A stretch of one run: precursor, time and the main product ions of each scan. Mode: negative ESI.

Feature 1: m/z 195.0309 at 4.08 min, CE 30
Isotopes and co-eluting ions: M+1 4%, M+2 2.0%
61.009=5% 89.004=14% 116.999=5% 130.991=7% 158.845=2%
160.841=100% 191.000=6% 193.016=5% 195.031=4%

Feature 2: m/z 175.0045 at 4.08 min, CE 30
72.991=3% 75.007=3% 100.007=22% 101.004=30% 118.965=7%
130.017=2% 131.014=7% 145.029=8% 146.025=24% 146.960=100%
147.963=2%

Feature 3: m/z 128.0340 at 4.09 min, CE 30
69.477=11% 71.470=18% 78.187=10% 96.660=12% 97.379=13%
128.033=100%

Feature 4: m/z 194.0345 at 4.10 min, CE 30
60.012=9% 61.009=38% 88.007=23% 89.004=100% 116.003=18%
116.998=39% 119.014=14% 130.991=53% 134.025=10% 146.025=20%
158.846=54% 162.838=11% 164.035=13% 190.999=44%

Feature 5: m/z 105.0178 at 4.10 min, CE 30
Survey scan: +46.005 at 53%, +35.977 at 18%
59.012=23% 72.992=40% 82.060=12% 105.018=100%

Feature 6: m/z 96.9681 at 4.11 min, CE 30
78.958=100% 79.956=4%

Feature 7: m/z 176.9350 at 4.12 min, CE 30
78.958=40% 92.994=4% 100.007=13% 101.004=100% 113.001=3%
131.014=6% 133.030=3% 141.868=6% 146.026=24% 158.925=12%
159.878=2% 174.007=3% 175.004=23% 176.935=22%

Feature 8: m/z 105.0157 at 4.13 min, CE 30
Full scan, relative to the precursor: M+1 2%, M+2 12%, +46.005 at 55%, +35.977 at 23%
50.999=17% 59.012=24% 72.992=40% 105.018=100%

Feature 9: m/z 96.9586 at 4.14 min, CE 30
78.958=100% 79.956=4% 96.959=95%

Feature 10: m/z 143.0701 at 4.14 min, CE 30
87.007=100% 106.023=55% 140.900=56% 143.069=98%

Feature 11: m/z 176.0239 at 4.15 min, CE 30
78.958=36% 92.994=2% 100.007=28% 101.004=100% 113.001=4%
118.965=4% 131.014=8% 145.029=5% 146.026=39% 146.960=43%
147.963=2% 158.925=14% 174.008=5%

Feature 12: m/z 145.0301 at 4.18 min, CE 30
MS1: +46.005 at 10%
86.028=4% 87.024=17% 101.004=16% 145.031=100%

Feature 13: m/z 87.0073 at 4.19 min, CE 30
53.027=17% 65.737=18% 87.007=100%

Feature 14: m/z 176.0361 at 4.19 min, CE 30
78.958=37% 92.994=3% 100.007=25% 101.004=100% 113.001=3%
131.014=9% 133.030=3% 145.029=3% 146.026=36% 146.960=13%
158.925=11% 174.007=5% 176.037=7%

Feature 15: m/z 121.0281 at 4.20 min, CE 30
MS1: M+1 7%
50.078=1% 60.994=1% 101.003=1% 121.028=100%

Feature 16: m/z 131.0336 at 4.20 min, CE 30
72.234=40% 87.044=100% 103.405=40% 104.562=33%

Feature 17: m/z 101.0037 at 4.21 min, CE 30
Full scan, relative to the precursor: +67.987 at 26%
57.033=7% 72.433=7% 89.671=6% 101.004=100%

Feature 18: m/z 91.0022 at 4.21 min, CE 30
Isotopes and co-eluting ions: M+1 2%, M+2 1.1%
52.231=32% 68.593=37% 70.780=100%

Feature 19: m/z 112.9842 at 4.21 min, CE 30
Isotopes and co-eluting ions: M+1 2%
68.994=100% 112.984=7%

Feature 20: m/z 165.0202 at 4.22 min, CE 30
72.008=14% 75.007=6% 78.958=6% 89.004=15% 96.969=32%
111.953=5% 121.028=16% 136.931=100% 147.044=50% 148.047=9%
162.008=6% 163.004=38% 165.020=18%

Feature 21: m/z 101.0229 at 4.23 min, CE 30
51.301=66% 57.033=100% 72.587=78% 74.203=63% 85.102=72%
88.808=65%

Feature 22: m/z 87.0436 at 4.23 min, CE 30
50.218=10% 58.051=9% 60.231=10% 65.774=10% 82.330=10%
87.044=100%

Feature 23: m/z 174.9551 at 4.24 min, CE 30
69.906=5% 72.992=2% 75.007=3% 100.007=19% 101.004=31%
118.965=7% 131.014=5% 145.029=11% 146.025=15% 146.960=100%

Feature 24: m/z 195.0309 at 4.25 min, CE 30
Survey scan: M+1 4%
61.009=4% 89.003=11% 116.998=5% 130.991=6% 160.841=100%
191.000=4% 193.016=5% 195.031=3%

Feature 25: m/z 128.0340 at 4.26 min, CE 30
50.201=13% 61.781=11% 67.392=12% 71.558=25% 96.645=14%
109.799=12% 122.303=14% 128.034=100%

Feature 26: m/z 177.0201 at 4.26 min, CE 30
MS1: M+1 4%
78.958=42% 92.994=3% 100.007=12% 101.004=100% 113.001=3%
131.014=7% 133.030=2% 141.867=10% 146.026=16% 158.925=14%
174.007=3% 175.004=23%

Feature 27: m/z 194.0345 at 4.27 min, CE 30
61.009=38% 88.007=30% 89.003=100% 116.999=54% 118.030=15%
119.014=18% 130.991=65% 146.025=20% 158.845=55% 162.838=22%
164.035=12% 190.004=12% 190.999=44% 192.018=13%

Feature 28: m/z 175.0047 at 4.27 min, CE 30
75.007=2% 100.007=18% 101.004=27% 118.965=7% 130.018=2%
131.014=4% 145.029=8% 146.025=19% 146.960=100% 147.963=3%

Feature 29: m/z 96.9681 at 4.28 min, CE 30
78.958=100% 79.956=4%

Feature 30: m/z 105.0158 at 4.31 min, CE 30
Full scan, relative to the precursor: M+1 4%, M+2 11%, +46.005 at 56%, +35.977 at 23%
59.012=22% 71.987=22% 72.992=68% 105.018=100%

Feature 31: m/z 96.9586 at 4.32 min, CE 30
78.958=100% 79.956=3% 96.959=96%

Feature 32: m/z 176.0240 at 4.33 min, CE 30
75.008=4% 78.958=38% 92.994=5% 100.007=35% 101.004=100%
118.965=4% 130.018=3% 131.014=9% 145.029=6% 146.026=39%
146.960=41% 147.963=5% 158.925=14% 174.010=5%

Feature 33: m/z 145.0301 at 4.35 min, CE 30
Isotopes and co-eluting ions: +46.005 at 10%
67.100=3% 71.968=3% 87.025=18% 101.004=16% 102.006=3%
145.030=100%

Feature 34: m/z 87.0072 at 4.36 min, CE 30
51.209=14% 57.443=13% 59.745=13% 62.544=15% 79.937=14%
87.007=100%

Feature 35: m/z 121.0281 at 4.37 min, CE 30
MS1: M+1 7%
56.050=1% 71.606=2% 93.033=1% 121.028=100%

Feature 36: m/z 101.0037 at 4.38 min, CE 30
57.033=9% 61.782=6% 71.362=12% 77.674=6% 79.735=7%
87.805=5% 101.004=100%

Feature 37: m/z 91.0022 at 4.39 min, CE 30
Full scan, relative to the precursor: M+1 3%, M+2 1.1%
68.764=43% 71.785=100%

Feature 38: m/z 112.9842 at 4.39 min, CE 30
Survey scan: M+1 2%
68.994=100% 112.984=6%

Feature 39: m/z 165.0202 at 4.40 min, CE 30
75.007=10% 78.958=13% 89.004=17% 96.969=53% 121.028=30%
126.926=6% 131.985=5% 134.025=9% 136.931=100% 147.044=17%
163.004=39% 165.018=18%

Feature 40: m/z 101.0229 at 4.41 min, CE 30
57.033=100% 70.600=62% 80.521=70% 85.548=60%

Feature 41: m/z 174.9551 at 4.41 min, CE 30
72.992=3% 75.007=2% 100.007=17% 101.004=24% 118.965=7%
131.014=5% 145.029=9% 146.025=12% 146.960=100%

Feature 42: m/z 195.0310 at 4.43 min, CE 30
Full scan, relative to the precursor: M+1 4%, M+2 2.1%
61.009=6% 89.003=15% 116.998=8% 130.991=10% 158.845=2%
160.841=100% 190.999=6% 193.016=5% 195.031=3%

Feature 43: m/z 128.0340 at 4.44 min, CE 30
53.919=11% 71.561=19% 83.204=12% 115.084=10% 128.035=100%

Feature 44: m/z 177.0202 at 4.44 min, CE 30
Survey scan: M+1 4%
78.958=37% 92.994=4% 100.007=10% 101.004=100% 113.001=4%
131.014=6% 133.030=2% 141.868=10% 146.025=15% 158.925=13%
174.007=2% 175.004=20%

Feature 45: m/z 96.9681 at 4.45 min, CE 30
78.958=100% 79.956=4%

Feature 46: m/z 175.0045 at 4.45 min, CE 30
72.992=2% 75.007=3% 100.007=21% 101.004=27% 118.965=6%
131.014=6% 145.029=6% 146.025=19% 146.960=100%

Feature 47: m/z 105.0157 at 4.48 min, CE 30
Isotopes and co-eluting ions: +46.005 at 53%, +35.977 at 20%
59.000=22% 72.992=58% 75.008=33% 105.018=100%

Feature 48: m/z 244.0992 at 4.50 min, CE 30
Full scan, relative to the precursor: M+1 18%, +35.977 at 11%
71.012=3% 87.007=2% 113.034=1% 114.035=1% 130.086=4%
171.082=8% 172.077=45% 180.988=1% 183.113=1% 200.109=4%
225.094=1% 226.090=10% 227.103=2% 244.099=100%

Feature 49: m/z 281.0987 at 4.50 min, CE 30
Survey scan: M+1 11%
61.987=100% 88.039=3% 218.102=3% 243.103=2% 244.098=12%
245.104=3%

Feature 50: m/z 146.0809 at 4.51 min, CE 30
71.048=38% 87.007=32% 101.004=100% 102.947=36% 146.082=89%

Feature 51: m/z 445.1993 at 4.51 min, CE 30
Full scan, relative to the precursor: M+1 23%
88.039=20% 146.082=3% 218.102=39% 219.107=2% 225.094=14%
226.090=100% 227.094=6% 427.119=2%

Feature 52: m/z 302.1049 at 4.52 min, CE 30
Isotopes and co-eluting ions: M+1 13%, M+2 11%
75.007=25% 88.039=12% 146.082=2% 190.002=2% 199.988=10%
218.102=13% 225.094=16% 226.090=100% 227.093=5% 244.099=3%
272.046=3%

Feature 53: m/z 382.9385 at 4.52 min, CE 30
78.958=10% 120.901=5% 122.897=6% 146.026=5% 158.045=9%
164.835=13% 206.920=5% 271.014=100% 272.016=24% 273.019=7%
306.991=40% 307.994=21% 308.990=88% 309.992=13%

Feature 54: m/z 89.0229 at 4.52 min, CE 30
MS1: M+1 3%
59.012=3% 60.992=2% 70.028=5% 71.012=2% 87.008=2%
89.023=100%

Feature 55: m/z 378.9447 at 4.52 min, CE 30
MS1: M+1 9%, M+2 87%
120.901=7% 160.841=10% 204.923=4% 212.905=3% 269.019=6%
271.014=80% 272.019=5% 304.996=3% 306.991=100% 307.993=7%

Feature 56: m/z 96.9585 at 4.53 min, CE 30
78.958=85% 79.956=4% 96.959=100%

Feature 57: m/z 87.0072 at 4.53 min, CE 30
58.493=16% 59.013=21% 70.546=41% 87.007=100%

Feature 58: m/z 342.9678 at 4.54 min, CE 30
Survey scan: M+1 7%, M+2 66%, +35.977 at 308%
114.054=3% 120.901=17% 126.018=5% 185.055=5% 204.922=4%
226.119=4% 241.003=2% 269.020=3% 270.111=2% 271.014=100%
272.021=7% 300.118=8% 306.991=43% 307.998=4%

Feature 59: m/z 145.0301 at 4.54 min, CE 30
50.010=4% 78.094=5% 87.025=21% 101.004=20% 103.065=5%
145.031=100%

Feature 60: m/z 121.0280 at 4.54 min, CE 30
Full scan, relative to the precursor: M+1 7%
50.222=1% 56.764=1% 70.172=6% 71.861=1% 121.028=100%

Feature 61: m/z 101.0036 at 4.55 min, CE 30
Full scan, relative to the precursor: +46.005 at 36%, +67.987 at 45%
57.033=9% 71.362=12% 75.141=7% 81.128=6% 101.004=100%

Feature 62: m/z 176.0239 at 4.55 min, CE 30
78.958=34% 92.994=3% 100.007=29% 101.004=100% 113.001=4%
118.965=5% 130.017=3% 131.014=8% 133.030=3% 145.029=4%
146.025=28% 146.960=35% 158.925=11% 174.007=5%

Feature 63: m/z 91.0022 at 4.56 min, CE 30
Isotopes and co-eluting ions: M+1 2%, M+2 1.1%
61.324=62% 71.199=67% 71.789=100%

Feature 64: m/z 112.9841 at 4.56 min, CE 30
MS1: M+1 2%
68.994=100% 112.984=5%

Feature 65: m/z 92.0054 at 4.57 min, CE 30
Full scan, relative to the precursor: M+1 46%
50.001=89% 52.766=87% 82.124=98% 87.385=100%

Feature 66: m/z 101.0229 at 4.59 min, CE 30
52.956=90% 57.033=100% 64.947=96%

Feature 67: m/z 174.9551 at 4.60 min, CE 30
72.992=2% 75.008=2% 100.007=16% 101.004=23% 118.965=6%
130.018=2% 131.014=5% 145.029=7% 146.025=11% 146.960=100%

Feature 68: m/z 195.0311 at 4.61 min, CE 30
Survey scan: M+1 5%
61.009=6% 89.004=14% 116.998=6% 130.991=10% 158.845=2%
160.841=100% 191.000=6% 193.016=5% 195.031=6%

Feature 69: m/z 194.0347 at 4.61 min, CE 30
60.012=11% 61.009=38% 88.007=24% 89.004=100% 116.001=10%
116.998=40% 119.014=8% 130.991=74% 146.026=12% 158.846=43%
162.838=24% 164.037=16% 191.000=29% 192.018=14%

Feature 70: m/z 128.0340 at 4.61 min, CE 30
50.462=13% 65.016=12% 65.346=12% 70.207=12% 70.859=37%
103.486=13% 117.234=15% 128.034=100%

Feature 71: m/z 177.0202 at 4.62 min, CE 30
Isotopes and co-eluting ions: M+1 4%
70.904=2% 78.958=44% 92.994=5% 100.007=14% 101.004=100%
113.001=4% 115.019=2% 131.014=6% 141.867=12% 146.026=14%
158.925=14% 174.007=3% 175.004=20%

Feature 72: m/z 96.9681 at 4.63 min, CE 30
78.958=100% 79.956=4%

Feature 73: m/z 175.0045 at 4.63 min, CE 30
70.022=5% 75.007=2% 100.007=16% 101.004=22% 118.965=6%
131.014=5% 145.029=4% 146.025=14% 146.960=100% 160.976=2%

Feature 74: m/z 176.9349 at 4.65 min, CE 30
78.958=34% 92.994=5% 100.007=14% 101.004=100% 113.001=5%
131.014=6% 133.030=3% 141.868=10% 146.025=17% 158.925=13%
159.878=2% 174.007=3% 175.004=21% 176.935=20%

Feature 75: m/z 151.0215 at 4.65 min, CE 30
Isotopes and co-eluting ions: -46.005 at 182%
50.052=8% 101.980=7% 104.020=10% 105.016=100% 130.991=20%

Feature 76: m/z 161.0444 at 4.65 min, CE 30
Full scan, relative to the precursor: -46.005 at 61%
57.033=6% 59.012=5% 72.992=6% 85.028=3% 87.007=4%
89.023=100% 99.044=7% 100.007=6% 101.004=47% 115.019=3%
116.928=6% 132.980=5% 142.923=4% 161.044=10%

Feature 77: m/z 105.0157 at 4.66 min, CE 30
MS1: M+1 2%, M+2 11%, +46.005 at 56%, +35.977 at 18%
53.510=16% 54.095=17% 69.842=17% 71.987=26% 72.991=47%
105.018=100%

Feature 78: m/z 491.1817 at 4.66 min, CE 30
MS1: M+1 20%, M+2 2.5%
86.023=16% 128.033=67% 143.045=100% 160.006=31% 177.031=13%
179.045=27% 210.087=39% 214.872=11% 228.099=13% 254.078=68%
272.088=67% 288.067=14% 306.074=100% 359.695=13%

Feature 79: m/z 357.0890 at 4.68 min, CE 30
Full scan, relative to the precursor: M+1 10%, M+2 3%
78.958=100% 96.969=27% 125.035=3% 128.035=4% 271.901=3%
357.089=61%

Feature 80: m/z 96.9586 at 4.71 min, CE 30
78.958=91% 79.956=3% 96.959=100%

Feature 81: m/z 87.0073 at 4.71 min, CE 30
59.013=18% 68.772=17% 72.855=23% 74.530=19% 87.007=100%

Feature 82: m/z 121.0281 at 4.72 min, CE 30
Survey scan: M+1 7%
53.996=1% 74.934=1% 121.028=100%

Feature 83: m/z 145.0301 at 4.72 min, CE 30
87.025=18% 101.004=9% 143.186=4% 145.030=100%

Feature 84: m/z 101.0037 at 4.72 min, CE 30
55.058=6% 57.033=9% 72.099=8% 94.009=7% 101.004=100%

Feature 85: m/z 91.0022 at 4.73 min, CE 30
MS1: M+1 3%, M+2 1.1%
67.548=36% 71.033=100% 89.478=35%

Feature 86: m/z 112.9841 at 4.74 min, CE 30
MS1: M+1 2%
68.994=100% 112.984=5%

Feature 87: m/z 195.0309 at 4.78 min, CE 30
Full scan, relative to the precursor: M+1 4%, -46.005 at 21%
61.009=7% 89.004=19% 116.998=10% 119.014=3% 130.991=13%
160.841=100% 191.000=6% 193.016=8% 195.031=6%

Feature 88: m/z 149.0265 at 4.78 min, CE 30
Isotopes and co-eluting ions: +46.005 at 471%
62.364=56% 72.857=66% 113.080=58% 124.180=50% 127.122=56%
131.535=56% 149.026=100%

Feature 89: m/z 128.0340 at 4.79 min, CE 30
50.762=13% 51.341=13% 71.313=24% 78.978=12% 93.479=12%
94.374=12% 102.651=11% 128.034=100%

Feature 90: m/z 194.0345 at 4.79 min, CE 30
61.009=46% 88.007=35% 89.004=100% 90.932=13% 116.003=19%
116.999=54% 119.014=16% 130.991=88% 146.025=18% 150.054=16%
158.845=50% 162.838=21% 191.000=48% 192.018=15%

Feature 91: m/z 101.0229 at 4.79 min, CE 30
56.021=93% 62.999=84% 90.090=100%

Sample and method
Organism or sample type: Homo sapiens
MS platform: Agilent 6545 QTOF
Sample: extract: 80% methanol; genotype: control (empty vector); material: breast cancer cells; strain: MDA-MB-231; chromatography: Reversed phase; Agilent InfityLab Poroshell 120 SB-C18 (100 x 2.1mm, 2.7um)
Project: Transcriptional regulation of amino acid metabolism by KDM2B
